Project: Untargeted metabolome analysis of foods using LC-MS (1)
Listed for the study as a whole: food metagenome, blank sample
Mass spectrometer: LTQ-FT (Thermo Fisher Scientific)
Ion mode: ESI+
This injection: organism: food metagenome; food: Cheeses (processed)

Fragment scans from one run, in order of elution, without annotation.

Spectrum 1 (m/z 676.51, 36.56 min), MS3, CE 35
560.0129 26
596.4963 38
605.5452 45
616.8222 33
632.4998 51
633.1314 29
643.3266 28
660.7992 31
664.7297 50
667.4451 100

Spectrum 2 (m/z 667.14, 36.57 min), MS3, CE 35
248.0880 28
248.9867 36
377.0672 28
505.1456 26
507.3430 26
567.7480 34
568.4189 31
582.9716 83
631.5917 34
649.6937 100

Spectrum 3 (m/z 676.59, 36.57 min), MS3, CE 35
505.3782 17
588.2782 21
596.3924 22
605.4202 17
616.5445 20
632.7551 49
638.6700 17
643.3674 34
664.1049 29
667.3038 100

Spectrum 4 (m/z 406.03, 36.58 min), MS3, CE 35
154.8678 8
233.0539 37
261.1037 100
262.3018 17
295.6407 24
326.8326 65
331.4379 16
349.6554 22
359.8627 11
383.2053 89

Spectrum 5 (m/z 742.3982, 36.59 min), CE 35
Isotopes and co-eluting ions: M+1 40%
398.2304 31
496.3250 48
497.2891 95
498.2886 62
568.4157 25
595.3544 27
596.3698 100
597.4160 84
644.3930 27
645.4620 25

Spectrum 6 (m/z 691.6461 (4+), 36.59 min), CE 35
583.0767 18
620.7018 35
646.3260 13
650.7013 100
658.7214 10
777.5186 11
815.1623 34
867.3184 31
1932.1472 13
1987.5941 4

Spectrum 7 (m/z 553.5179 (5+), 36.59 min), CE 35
520.6846 21
526.5497 8
583.1633 32
611.5482 5
620.6819 8
650.6724 100
739.6686 10
1952.8474 36
1963.2633 6
1964.3420 16

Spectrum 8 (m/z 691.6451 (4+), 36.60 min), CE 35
583.0234 17
620.7665 30
646.3505 12
650.7064 100
658.7161 11
777.5673 14
815.1703 32
867.1416 20
867.8513 9
1959.6990 22

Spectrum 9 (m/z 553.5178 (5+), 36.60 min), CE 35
465.7261 7
520.7831 29
526.6193 10
583.1765 32
611.6838 9
620.7560 13
646.3930 8
650.7338 100
739.9114 11
1988.4836 6

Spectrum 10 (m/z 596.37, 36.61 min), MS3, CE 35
284.1738 20
398.3477 16
464.2021 17
465.3090 16
496.3219 23
497.3703 31
567.4795 22
568.3658 37
577.4576 15
578.5297 100

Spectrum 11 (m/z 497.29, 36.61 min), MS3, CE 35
284.1863 8
285.1637 22
321.2241 13
366.2166 23
397.2832 21
398.2408 34
451.2345 29
469.3864 72
478.8026 18
479.4181 100

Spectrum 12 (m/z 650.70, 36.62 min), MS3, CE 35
549.9794 18
573.7395 18
577.2933 5
582.9709 81
615.1876 7
620.8521 100
626.4396 9
637.0766 5
639.5219 11
642.2173 5

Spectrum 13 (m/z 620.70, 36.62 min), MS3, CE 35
409.7671 9
519.4179 12
549.5551 14
558.1179 12
572.8260 20
583.1057 65
587.5620 100
605.5167 39
608.9489 69
611.2894 89

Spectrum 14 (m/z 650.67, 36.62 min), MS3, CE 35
506.9640 6
549.9223 15
582.9110 100
609.4468 3
611.5526 4
618.1273 4
620.6857 88
626.4201 5
637.9447 7
638.7009 5

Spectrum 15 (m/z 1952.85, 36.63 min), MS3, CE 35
1779.1873 37
1846.8384 15
1854.1667 14
1912.9631 16
1923.1042 86
1923.9470 73
1924.8555 16
1935.4880 36
1937.0730 100
1948.6003 18

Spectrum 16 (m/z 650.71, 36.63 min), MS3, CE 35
507.0965 19
549.8215 22
550.5707 6
573.7681 9
582.9971 55
583.6526 6
614.8901 6
620.6950 100
638.2537 12
642.1838 10

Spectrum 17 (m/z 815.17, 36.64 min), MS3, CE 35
696.1115 38
733.4322 53
771.8734 57
776.9816 65
778.0628 45
794.7492 40
800.5886 46
803.5820 100
804.2297 31
805.5786 39

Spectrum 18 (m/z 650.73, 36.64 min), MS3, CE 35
507.0759 12
550.1081 41
573.6609 20
576.7308 9
582.9322 84
620.6259 100
621.3690 13
638.2911 12
639.0995 9
642.0078 21

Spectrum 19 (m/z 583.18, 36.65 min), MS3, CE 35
497.7192 39
507.1401 39
519.4929 56
520.7025 22
526.3154 17
531.3235 24
539.8231 25
571.3698 100
572.1076 72
573.7404 92

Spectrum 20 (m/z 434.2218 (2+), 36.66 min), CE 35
263.1470 44
264.2114 5
321.2224 9
360.8891 17
411.4091 16
425.4771 15
450.4277 6
577.3765 7
605.3923 100
606.4838 25

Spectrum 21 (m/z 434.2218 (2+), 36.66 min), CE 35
263.1049 40
264.2487 6
321.3632 17
360.9282 17
411.4738 15
425.4934 18
577.4090 8
605.4036 100
606.3719 31
607.4462 5

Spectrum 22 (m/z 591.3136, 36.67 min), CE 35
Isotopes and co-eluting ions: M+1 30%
226.1905 3
407.2242 100
573.3337 4

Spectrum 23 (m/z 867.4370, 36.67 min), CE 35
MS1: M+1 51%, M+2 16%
364.2504 4
382.3132 3
450.3273 7
492.3622 5
577.3892 21
587.4685 4
605.3664 100
641.4161 6
702.5530 3
849.5182 7

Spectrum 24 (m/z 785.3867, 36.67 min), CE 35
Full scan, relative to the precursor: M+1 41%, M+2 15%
417.2960 18
425.1158 4
453.1070 10
482.4160 4
484.3048 4
597.3626 17
682.4752 9
692.3967 7
710.3775 100
767.4419 4

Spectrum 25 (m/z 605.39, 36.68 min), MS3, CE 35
379.3846 2
450.3564 19
451.3682 2
468.3444 5
474.2954 12
477.4150 2
492.3753 26
577.3713 100
578.4702 9
587.4421 14

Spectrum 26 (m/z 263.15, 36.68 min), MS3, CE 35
166.1349 100
217.1061 52
245.1697 34

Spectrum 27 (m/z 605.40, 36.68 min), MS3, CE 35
446.3566 4
450.3901 16
468.3857 4
474.2997 8
477.3517 3
492.4119 15
493.2161 4
577.4598 100
578.4414 13
587.4230 10

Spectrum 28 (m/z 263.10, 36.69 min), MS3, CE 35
166.1303 22
188.7698 10
217.0427 100
245.0593 8

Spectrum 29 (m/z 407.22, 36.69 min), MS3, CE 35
198.0384 4
226.0604 100
292.2532 5
293.1726 3
310.2197 9
389.1830 7
390.3106 31

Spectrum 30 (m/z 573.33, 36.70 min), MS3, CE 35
264.3326 23
345.1357 17
459.1646 44
460.5201 34
502.1521 16
504.0709 19
545.0053 31
545.6723 28
555.4430 68
556.2962 100
